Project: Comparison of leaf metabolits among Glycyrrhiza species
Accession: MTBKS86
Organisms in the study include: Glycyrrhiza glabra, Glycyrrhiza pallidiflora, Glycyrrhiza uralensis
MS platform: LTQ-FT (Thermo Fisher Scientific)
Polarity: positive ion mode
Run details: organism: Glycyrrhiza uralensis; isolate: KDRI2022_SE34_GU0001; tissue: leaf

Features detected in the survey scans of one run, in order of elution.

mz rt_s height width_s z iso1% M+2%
637.323 2297 1.2e5 10 1 35 -
740.408 2300 1.9e5 11 1 37 -
745.363 2300 1.7e5 11 1 37 -
715.353 2304 9.9e4 6 - - -
317.066 2307 2.0e6 9 1 17 2
376.038 2307 2.0e5 11 - - -
482.291 2307 2.0e5 8 1 28 -
317.059 2308 5.3e5 9 1 15 -
652.098 2308 1.4e5 9 2 74 -
533.166 2308 1.4e5 11 1 25 -
702.307 2311 7.2e5 10 1 36 9
702.273 2311 1.4e5 8 1 36 -
317.067 2315 7.6e5 5 - - -
376.038 2320 2.1e5 7 - - -
724.377 2328 6.9e5 9 1 36 -
729.332 2328 5.2e5 9 1 40 18
671.329 2328 2.5e5 9 1 28 -
376.038 2328 2.0e5 14 1 21 -
724.341 2328 1.3e5 9 1 30 18
726.393 2328 1.2e5 9 1 44 -
823.414 2329 1.8e5 11 1 47 -
235.180 2333 1.7e5 8 - - -
502.227 2340 1.8e5 9 1 24 -
235.181 2341 1.7e5 5 - - -
450.265 2342 1.5e5 8 1 29 -
376.038 2344 2.2e5 16 1 19 105
235.181 2344 2.0e5 13 - - -
810.418 2344 1.4e5 64 1 37 -
464.280 2348 1.2e5 11 1 27 -
552.209 2350 1.4e5 8 1 23 -
376.039 2357 2.5e5 7 1 19 97
235.182 2357 2.1e5 5 1 17 -
464.281 2357 1.4e5 5 - - -
520.343 2361 4.4e5 7 1 41 6
235.181 2363 1.7e5 23 1 21 -
667.331 2368 1.2e5 10 1 35 -
662.376 2368 1.0e5 11 1 31 11
376.038 2372 2.0e5 8 - - -
416.244 2375 1.2e5 7 1 17 -
381.207 2377 6.2e5 8 1 25 3
814.455 2377 2.2e5 8 1 59 14
819.411 2377 1.1e5 8 1 35 -
534.359 2378 4.3e5 8 1 42 6
464.281 2381 1.9e5 10 1 24 -
378.036 2386 2.1e5 28 1 16 -
383.149 2386 1.4e5 9 1 25 -
957.508 2391 3.3e5 9 1 56 17
235.181 2393 1.7e5 41 1 3 -
376.040 2397 2.2e5 6 - - -
675.268 2398 1.5e5 11 1 38 12
957.469 2398 1.2e5 18 1 49 -
315.159 2399 1.4e5 10 1 25 -
952.514 2399 1.3e5 19 1 44 15
301.071 2399 1.1e5 10 1 14 -
317.066 2402 1.3e5 5 1 18 -
943.529 2405 2.1e5 8 1 53 14
235.181 2410 2.0e5 14 - - -
235.181 2413 1.6e5 4 - - -
553.299 2416 1.4e5 8 1 29 -
513.306 2416 1.0e5 10 1 23 -
376.040 2420 2.3e5 7 1 15 102
968.509 2420 1.5e5 12 1 51 13
973.465 2420 1.0e5 12 1 51 14
401.124 2423 1.5e5 10 1 17 -
235.181 2424 1.9e5 18 1 16 -
376.040 2427 1.5e5 5 - - -
825.429 2428 1.6e5 8 1 42 11
371.115 2434 1.9e5 5 1 19 -
235.182 2434 1.7e5 5 1 19 -
520.343 2434 1.4e5 8 1 37 -
371.113 2436 1.8e5 9 1 21 -
331.074 2439 2.1e5 11 1 16 -
569.294 2439 1.3e5 9 1 21 -
564.338 2439 1.3e5 9 1 32 -
331.082 2441 1.1e6 9 1 21 2
378.038 2441 2.5e5 5 - - -
376.040 2441 2.4e5 5 - - -
235.181 2441 1.8e5 5 - - -
693.348 2441 1.7e5 13 1 32 -
688.393 2441 1.4e5 13 1 31 -
235.181 2444 1.2e5 4 - - -
331.082 2447 2.6e5 5 - - -
653.312 2447 1.6e5 8 1 34 -
315.159 2448 4.4e5 9 1 22 -
401.123 2448 2.1e5 5 1 17 -
697.342 2448 1.3e5 18 1 35 -
692.386 2448 1.1e5 18 1 42 -
329.139 2458 1.3e5 8 1 19 -
397.201 2458 1.2e5 8 1 18 -
235.181 2459 1.7e5 7 - - -
376.038 2463 2.1e5 25 - - -
1123.681 2463 1.8e5 169 1 67 24
378.035 2465 2.2e5 12 - - -
235.181 2465 2.1e5 8 1 15 -
399.217 2465 1.5e5 6 - - -
704.386 2466 1.1e5 14 1 32 -
936.518 2467 1.5e5 21 - - -
709.342 2467 1.2e5 14 1 41 7
1083.541 2472 7.2e5 12 1 64 21
378.036 2472 2.5e5 13 1 13 28
